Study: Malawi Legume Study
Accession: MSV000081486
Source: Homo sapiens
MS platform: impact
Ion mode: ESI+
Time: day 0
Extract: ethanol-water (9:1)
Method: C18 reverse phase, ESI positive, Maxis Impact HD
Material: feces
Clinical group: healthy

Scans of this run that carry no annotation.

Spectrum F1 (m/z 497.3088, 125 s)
112.111, 22
127.080, 11
141.141, 10
171.136, 9
205.024, 10
213.125, 11
214.204, 13
215.020, 15
230.070, 10
269.187, 11
305.722, 18
337.104, 14
341.065, 12
353.032, 11
362.248, 13
377.260, 24
378.237, 13
397.195, 12
425.152, 9
487.868, 10
495.285, 14
497.312, 100

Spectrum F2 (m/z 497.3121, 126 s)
98.095, 8
105.031, 6
129.126, 6
147.042, 9
201.002, 9
205.109, 6
231.014, 8
249.035, 7
284.051, 6
303.169, 12
304.164, 6
314.137, 7
337.107, 12
351.269, 10
355.157, 6
362.239, 20
377.255, 34
378.248, 6
406.353, 7
411.981, 6
475.951, 8
497.311, 100

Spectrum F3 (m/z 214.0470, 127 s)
105.030, 7
137.003, 10
143.993, 5
149.944, 10
155.074, 11
163.094, 10
201.075, 9
214.047, 100

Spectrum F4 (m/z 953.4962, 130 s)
168.067, 6
169.098, 6
171.112, 6
173.094, 9
173.129, 9
181.101, 12
187.109, 66
199.107, 18
209.087, 6
252.132, 9
254.150, 12
296.163, 9
337.091, 6
355.196, 31
363.161, 8
367.196, 18
401.211, 14
553.299, 18
569.297, 9
767.394, 11
768.412, 12
953.496, 100

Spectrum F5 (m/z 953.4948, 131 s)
171.107, 5
173.093, 14
173.123, 7
181.091, 6
187.108, 35
188.115, 12
199.107, 21
201.117, 8
209.093, 8
254.148, 13
354.172, 6
355.198, 26
367.191, 6
401.211, 10
553.298, 32
582.305, 5
599.310, 9
682.350, 9
749.371, 6
767.399, 11
768.394, 7
953.494, 100

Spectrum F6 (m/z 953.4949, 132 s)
141.103, 8
171.118, 11
173.090, 16
182.102, 13
187.109, 35
188.110, 11
229.116, 7
254.153, 13
355.199, 13
367.199, 15
368.209, 9
416.399, 7
553.304, 32
554.296, 9
569.300, 8
571.292, 7
599.309, 9
696.166, 7
767.395, 16
935.481, 10
948.635, 8
953.489, 100

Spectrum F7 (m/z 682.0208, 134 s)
97.015, 4
126.065, 4
168.122, 3
172.090, 3
186.077, 4
190.056, 3
228.137, 3
289.024, 4
317.192, 4
337.104, 49
338.101, 14
341.134, 4
365.134, 100
366.103, 5
366.139, 19
367.142, 4
439.679, 3
530.161, 4
617.669, 3
663.706, 3
679.398, 6
682.030, 6

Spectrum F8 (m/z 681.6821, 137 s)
129.100, 3
186.073, 3
314.172, 8
337.106, 60
338.107, 9
339.115, 3
365.068, 4
365.136, 100
366.143, 29
367.139, 5
375.217, 4
388.216, 4
398.219, 3
416.208, 5
495.294, 5
520.023, 3
543.981, 4
570.188, 3
576.175, 3
577.307, 4
670.311, 3
681.677, 7

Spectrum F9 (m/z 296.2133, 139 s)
98.090, 9
109.109, 10
116.059, 6
116.107, 18
116.999, 8
120.080, 9
131.086, 8
141.123, 11
154.063, 9
158.113, 14
165.164, 5
169.043, 10
177.018, 8
179.011, 8
188.039, 9
200.919, 8
223.080, 6
248.024, 8
255.021, 10
279.239, 8
289.977, 7
296.214, 100

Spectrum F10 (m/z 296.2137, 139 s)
98.098, 12
101.076, 6
105.032, 8
116.069, 11
116.110, 8
124.043, 5
136.077, 5
158.114, 15
173.133, 6
198.988, 5
213.973, 6
232.140, 5
238.171, 11
239.131, 6
253.059, 5
261.149, 6
268.104, 5
277.218, 5
279.149, 5
281.122, 5
285.095, 8
296.214, 100

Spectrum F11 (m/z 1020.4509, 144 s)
126.054, 19
155.083, 17
204.084, 12
205.859, 8
213.121, 72
251.809, 8
273.126, 9
283.966, 8
285.152, 9
301.129, 16
371.191, 43
402.176, 27
441.177, 9
504.214, 15
508.145, 8
539.209, 8
605.256, 9
671.318, 35
755.358, 8
874.400, 19
875.397, 22
1020.449, 100

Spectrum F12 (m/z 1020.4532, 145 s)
126.055, 16
149.092, 10
155.079, 13
182.050, 10
213.123, 100
215.122, 11
270.136, 19
274.138, 10
284.103, 13
371.190, 44
409.156, 10
410.327, 10
438.208, 18
459.197, 15
605.249, 15
671.321, 12
672.322, 13
751.923, 10
754.355, 13
874.389, 34
875.398, 13
1020.450, 81

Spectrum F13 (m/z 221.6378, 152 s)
100.075, 5
101.079, 4
107.049, 100
108.052, 8
121.066, 11
149.060, 4
206.116, 40
215.023, 4

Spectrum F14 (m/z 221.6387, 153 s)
105.035, 4
107.049, 100
108.051, 9
121.067, 10
149.055, 3
206.118, 50
207.120, 9

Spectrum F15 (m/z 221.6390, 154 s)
81.071, 7
84.080, 4
89.057, 5
100.076, 4
105.032, 11
107.050, 100
108.053, 11
121.064, 18
132.043, 4
139.100, 5
149.049, 5
150.065, 6
170.116, 5
175.153, 4
188.127, 6
202.011, 7
206.078, 14
206.118, 56
206.922, 5
207.117, 13
219.937, 4
220.139, 5

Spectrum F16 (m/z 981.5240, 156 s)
173.094, 11
186.899, 11
199.105, 22
201.120, 13
204.087, 15
215.139, 54
254.148, 15
286.186, 11
351.197, 12
367.198, 35
383.230, 31
384.236, 10
401.219, 22
492.236, 11
564.349, 9
581.326, 33
589.712, 11
599.306, 11
673.663, 10
749.392, 18
767.409, 24
981.527, 100

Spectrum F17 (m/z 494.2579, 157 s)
138.056, 7
204.091, 8
215.019, 6
215.136, 13
225.051, 7
225.085, 11
226.131, 6
226.942, 8
242.955, 8
255.237, 12
272.161, 6
313.000, 7
334.109, 10
338.119, 6
378.241, 7
409.071, 8
413.211, 14
425.003, 9
425.150, 7
441.257, 8
461.201, 7
494.265, 100

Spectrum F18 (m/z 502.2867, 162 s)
84.036, 7
119.052, 9
137.004, 9
137.062, 9
162.055, 12
184.081, 9
190.049, 10
208.059, 21
236.128, 54
239.161, 7
324.228, 16
337.113, 8
344.179, 8
369.072, 10
398.129, 7
402.766, 10
408.068, 11
415.168, 8
462.030, 9
466.115, 7
485.259, 11
502.293, 100

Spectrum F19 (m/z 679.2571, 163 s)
162.055, 4
254.061, 4
329.081, 3
337.104, 54
338.105, 8
365.092, 9
365.136, 100
366.138, 18
367.150, 8
407.060, 3
586.312, 4

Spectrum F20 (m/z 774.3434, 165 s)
124.078, 8
191.028, 7
227.178, 6
337.100, 7
369.010, 7
391.087, 14
412.350, 8
460.220, 100
461.220, 34
467.205, 8
489.023, 6
496.977, 6
568.532, 7
575.462, 6
584.108, 7
614.542, 7
618.973, 7
622.017, 7
642.573, 7
683.039, 7
731.979, 7
771.450, 8

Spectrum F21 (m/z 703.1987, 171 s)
135.065, 9
162.056, 100
163.058, 29
190.049, 38
191.052, 20
208.059, 20
262.069, 12
271.079, 9
280.082, 12
316.094, 12
317.083, 19
334.091, 31
337.106, 10
352.103, 15
365.140, 18
409.200, 10
469.096, 10
568.169, 10
644.006, 15
668.072, 10
698.608, 8
703.202, 68

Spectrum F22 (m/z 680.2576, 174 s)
237.999, 3
256.112, 3
278.239, 3
337.105, 50
338.100, 5
365.135, 100
366.139, 23
600.707, 3
607.785, 3
673.693, 4

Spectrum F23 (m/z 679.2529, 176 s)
229.157, 3
243.100, 4
337.106, 46
338.107, 12
339.120, 5
365.135, 100
366.139, 27
367.142, 5
367.357, 4
587.585, 4

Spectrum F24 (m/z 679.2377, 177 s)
116.070, 4
337.106, 38
338.109, 7
339.107, 4
365.134, 100
366.140, 39
367.153, 3
389.102, 4

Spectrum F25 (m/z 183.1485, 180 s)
97.971, 6
113.966, 3
132.955, 4
137.047, 5
137.963, 3
141.964, 8
156.137, 100
157.142, 11
159.969, 12
161.094, 5
170.000, 4
177.022, 4
183.147, 54

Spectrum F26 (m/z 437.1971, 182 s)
110.068, 12
120.086, 5
147.045, 6
149.057, 6
169.011, 5
197.132, 6
211.091, 5
213.117, 8
223.138, 5
225.080, 5
271.976, 6
284.053, 7
298.068, 7
308.988, 6
337.063, 7
337.103, 6
390.218, 7
396.893, 7
406.015, 5
415.752, 6
416.213, 5
437.204, 100

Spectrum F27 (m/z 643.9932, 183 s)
149.062, 98
201.009, 58
227.062, 60
261.997, 60
337.105, 92
387.133, 65
429.233, 60
437.080, 67
455.156, 54
468.904, 79
479.098, 77
493.965, 58
503.713, 100
506.153, 54
526.137, 71
559.472, 65
587.534, 65
602.019, 87
603.024, 60
608.869, 58
641.507, 62
641.845, 60

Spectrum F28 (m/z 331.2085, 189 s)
149.059, 100
150.061, 7
329.190, 5
331.208, 56

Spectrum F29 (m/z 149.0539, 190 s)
88.012, 6
95.049, 7
96.014, 8
105.033, 100
105.056, 9
106.033, 8
112.952, 5
116.002, 6
117.045, 7
122.013, 4
126.966, 6
130.007, 4

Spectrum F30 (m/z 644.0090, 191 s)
149.063, 14
182.080, 9
214.040, 11
282.090, 12
294.941, 9
301.065, 9
301.983, 9
333.079, 8
338.106, 11
365.137, 11
472.073, 13
484.167, 18
506.194, 9
517.996, 12
523.030, 12
531.087, 15
539.825, 9
548.974, 9
566.969, 10
641.004, 28
642.253, 9
644.009, 100

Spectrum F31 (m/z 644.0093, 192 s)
149.060, 11
158.100, 10
178.995, 9
184.929, 10
227.030, 8
242.961, 11
255.108, 9
291.041, 9
298.083, 8
337.011, 8
337.094, 10
365.138, 8
367.117, 11
373.970, 8
430.052, 8
464.024, 8
528.222, 10
555.190, 10
576.500, 9
602.029, 17
641.008, 34
644.008, 100

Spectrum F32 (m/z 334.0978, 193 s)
105.035, 7
149.059, 100
150.063, 19

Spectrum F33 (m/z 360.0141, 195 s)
81.069, 8
84.042, 7
105.031, 12
149.060, 7
149.092, 6
163.075, 100
164.080, 18
176.932, 9
179.103, 7
183.047, 8
183.099, 7
195.030, 6
205.010, 6
206.041, 13
220.963, 7
229.095, 6
269.925, 8
303.189, 7
306.969, 6
308.953, 7
318.083, 9
348.880, 7

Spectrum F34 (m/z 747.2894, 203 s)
157.123, 4
256.981, 4
337.107, 5
397.315, 5
433.174, 100
433.951, 4
434.171, 22
435.042, 5
435.177, 11
514.194, 6
516.163, 4
516.522, 6
538.655, 4
566.144, 4
593.033, 4
594.981, 4
621.824, 5
670.232, 4
689.924, 5
696.585, 4
718.985, 4
734.349, 4

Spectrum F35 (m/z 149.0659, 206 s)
105.035, 100
126.971, 8
132.002, 7
137.054, 17

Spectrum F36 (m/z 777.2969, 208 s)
463.013, 3
463.186, 100
464.190, 24
465.192, 13
475.051, 3

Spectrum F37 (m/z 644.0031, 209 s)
147.955, 10
159.120, 7
177.053, 9
178.070, 10
257.057, 7
257.958, 8
258.059, 11
282.087, 12
287.049, 7
308.048, 7
324.094, 11
439.238, 9
475.099, 8
526.251, 9
534.602, 8
576.608, 9
580.488, 8
612.635, 9
626.281, 8
641.362, 9
642.359, 12
644.007, 100

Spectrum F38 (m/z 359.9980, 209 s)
105.032, 21
125.057, 7
149.060, 9
163.075, 100
164.080, 7
167.073, 8
176.999, 10
183.095, 8
207.100, 12
209.993, 9
216.096, 9
232.956, 9
288.991, 11
291.073, 9
295.001, 7
296.681, 7
309.049, 7
318.707, 7
319.166, 9
350.939, 7
352.207, 8
357.305, 8

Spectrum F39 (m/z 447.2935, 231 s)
97.035, 4
136.077, 4
141.162, 5
167.059, 3
167.107, 4
177.016, 3
177.053, 5
267.067, 3
274.009, 4
314.260, 5
337.109, 3
341.158, 3
354.157, 4
357.135, 4
358.040, 3
407.077, 9
412.253, 4
425.062, 5
427.270, 6
445.226, 7
445.288, 5
447.296, 100

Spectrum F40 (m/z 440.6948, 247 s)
117.036, 11
129.072, 7
133.026, 9
145.027, 24
147.116, 8
163.045, 6
177.055, 100
178.059, 16
258.181, 6
283.053, 7
306.163, 7
307.186, 6
308.078, 14
323.081, 6
325.079, 8
346.229, 8
351.096, 8
352.657, 11
364.714, 7
384.284, 7
386.000, 8
402.309, 7

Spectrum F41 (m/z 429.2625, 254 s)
83.089, 4
105.036, 4
107.086, 5
132.100, 4
147.078, 3
179.091, 4
215.020, 3
251.136, 4
258.112, 3
260.087, 4
290.931, 4
294.223, 3
311.114, 4
313.141, 4
315.109, 3
330.102, 3
379.097, 3
389.054, 5
390.273, 4
391.265, 3
427.140, 4
429.260, 100

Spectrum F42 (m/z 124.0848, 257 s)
106.072, 6
124.087, 100

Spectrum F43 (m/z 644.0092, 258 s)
181.051, 6
195.119, 7
203.111, 6
205.131, 8
230.078, 7
244.026, 6
245.110, 7
288.936, 7
310.906, 6
333.195, 8
336.138, 6
337.104, 14
371.012, 7
382.134, 7
415.099, 7
432.154, 7
548.216, 6
578.838, 7
629.381, 10
641.000, 10
641.333, 17
644.009, 100

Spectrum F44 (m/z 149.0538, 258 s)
95.048, 20
105.032, 100

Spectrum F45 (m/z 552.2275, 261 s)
84.058, 7
140.065, 7
160.987, 7
198.993, 7
210.077, 6
251.092, 13
337.105, 10
395.227, 19
413.234, 55
414.235, 9
431.244, 33
432.251, 9
449.264, 7
474.264, 6
493.191, 6
493.217, 7
494.193, 7
505.255, 7
511.203, 45
529.210, 100
530.206, 24
531.208, 12

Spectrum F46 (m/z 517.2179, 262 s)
141.091, 7
142.910, 6
142.938, 100
160.990, 8
198.126, 7
206.124, 8
221.756, 12
265.002, 10
299.238, 11
337.102, 8
353.044, 9
357.278, 10
366.035, 10
370.426, 8
405.127, 7
442.019, 7
456.090, 9
457.089, 7
460.964, 7
461.187, 8
481.218, 8
517.216, 50

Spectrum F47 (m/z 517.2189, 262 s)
134.044, 11
142.907, 7
142.938, 100
143.936, 8
160.945, 7
173.042, 9
196.101, 14
243.158, 10
261.030, 8
321.037, 6
337.106, 12
399.342, 8
401.343, 7
420.854, 8
430.111, 7
456.872, 8
481.287, 7
489.538, 8
491.144, 8
500.714, 8
514.385, 7
517.219, 26

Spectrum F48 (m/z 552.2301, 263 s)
172.945, 11
175.146, 12
201.165, 11
229.195, 7
268.090, 7
269.108, 8
314.144, 8
331.153, 8
337.168, 8
357.074, 7
395.224, 45
413.234, 60
431.250, 28
449.255, 9
493.191, 16
494.191, 9
511.200, 15
512.207, 14
513.197, 8
529.214, 100
530.210, 18
531.207, 8

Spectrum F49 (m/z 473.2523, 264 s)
99.086, 6
119.088, 4
121.099, 8
134.996, 6
149.130, 8
161.134, 8
162.139, 6
175.146, 9
181.121, 9
185.120, 5
241.187, 5
247.164, 5
275.193, 7
287.196, 6
334.949, 6
356.725, 6
357.278, 100
358.286, 23
363.073, 5
375.294, 16
377.299, 5
407.253, 6

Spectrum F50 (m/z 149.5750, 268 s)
77.034, 8
105.033, 100
106.026, 13
106.038, 25
106.883, 7
109.080, 12
119.091, 14
121.025, 8
122.012, 10
127.000, 8
128.024, 11
132.001, 10
138.000, 20

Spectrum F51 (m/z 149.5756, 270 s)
95.049, 12
105.033, 100
134.064, 19
148.024, 25

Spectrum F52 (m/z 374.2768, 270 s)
131.084, 4
133.101, 4
145.101, 7
157.101, 3
159.116, 6
161.133, 3
171.115, 4
185.132, 7
199.148, 7
213.164, 7
227.142, 3
227.179, 5
239.179, 9
245.152, 6
247.167, 5
254.203, 7
255.207, 3
337.254, 4
355.263, 100
356.266, 30
357.269, 5
374.276, 10

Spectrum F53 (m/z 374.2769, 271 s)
119.085, 3
145.100, 6
159.116, 6
171.116, 4
185.132, 4
199.148, 8
213.163, 7
227.143, 4
227.178, 6
239.179, 9
245.153, 11
247.166, 3
254.204, 6
273.186, 3
319.242, 3
337.253, 6
355.263, 100
356.267, 29
357.269, 4
374.276, 8

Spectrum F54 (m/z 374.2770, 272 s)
145.102, 7
147.115, 3
157.100, 4
159.115, 4
185.133, 4
199.147, 6
213.161, 7
227.179, 6
239.179, 9
245.152, 8
254.202, 7
259.168, 3
337.254, 4
355.263, 100
356.266, 30
357.268, 6
374.277, 12

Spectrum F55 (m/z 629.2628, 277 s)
145.023, 11
180.102, 17
204.040, 18
205.024, 12
222.052, 10
236.061, 14
237.876, 11
240.054, 37
258.065, 16
284.116, 16
327.103, 13
337.104, 23
345.112, 26
363.120, 38
365.142, 39
401.144, 13
450.168, 15
475.962, 13
499.071, 13
506.198, 30
627.255, 16
629.264, 100

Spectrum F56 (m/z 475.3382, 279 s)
81.072, 5
124.070, 5
159.117, 6
180.067, 5
180.081, 7
209.122, 7
249.002, 7
259.089, 7
272.126, 7
302.098, 7
303.171, 5
318.205, 6
337.119, 8
349.141, 7
352.859, 5
357.279, 10
384.025, 6
439.358, 5
441.183, 6
446.047, 7
449.254, 6
475.339, 100

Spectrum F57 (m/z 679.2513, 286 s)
337.104, 57
338.108, 7
365.136, 100
366.099, 3
366.138, 21
367.147, 8

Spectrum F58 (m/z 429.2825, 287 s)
102.127, 9
134.010, 7
141.001, 10
149.054, 8
159.002, 7
178.999, 8
204.025, 7
241.110, 9
243.044, 7
246.966, 8
254.202, 12
272.933, 6
290.021, 6
303.177, 6
339.094, 7
386.057, 7
390.020, 7
396.424, 7
401.250, 9
407.030, 8
413.291, 7
429.279, 100

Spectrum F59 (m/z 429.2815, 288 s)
81.073, 8
84.912, 6
125.022, 5
137.076, 7
168.991, 7
210.125, 9
227.884, 7
251.128, 6
253.117, 9
265.868, 6
272.950, 6
285.979, 8
323.121, 7
331.179, 6
353.277, 6
378.267, 7
388.025, 8
394.423, 9
420.261, 7
427.158, 6
427.229, 7
429.277, 100

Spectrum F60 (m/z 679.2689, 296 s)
164.985, 3
337.105, 35
338.106, 11
365.136, 100
366.136, 18
376.935, 3
447.242, 3
465.204, 3
500.021, 3
523.593, 3
557.145, 4
583.362, 3
660.999, 3
677.315, 4

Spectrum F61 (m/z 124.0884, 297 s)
83.061, 13
90.950, 5
124.086, 100

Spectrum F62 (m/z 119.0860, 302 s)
96.010, 13
119.087, 100

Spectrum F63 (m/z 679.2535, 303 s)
121.098, 4
214.026, 3
277.008, 4
291.166, 3
313.908, 5
331.230, 3
337.100, 62
337.142, 5
338.119, 7
355.851, 4
365.137, 100
366.143, 34
366.695, 5
419.007, 3
437.202, 5
458.959, 3
463.048, 5
513.182, 3
538.522, 7
548.119, 5
610.986, 3
676.333, 4
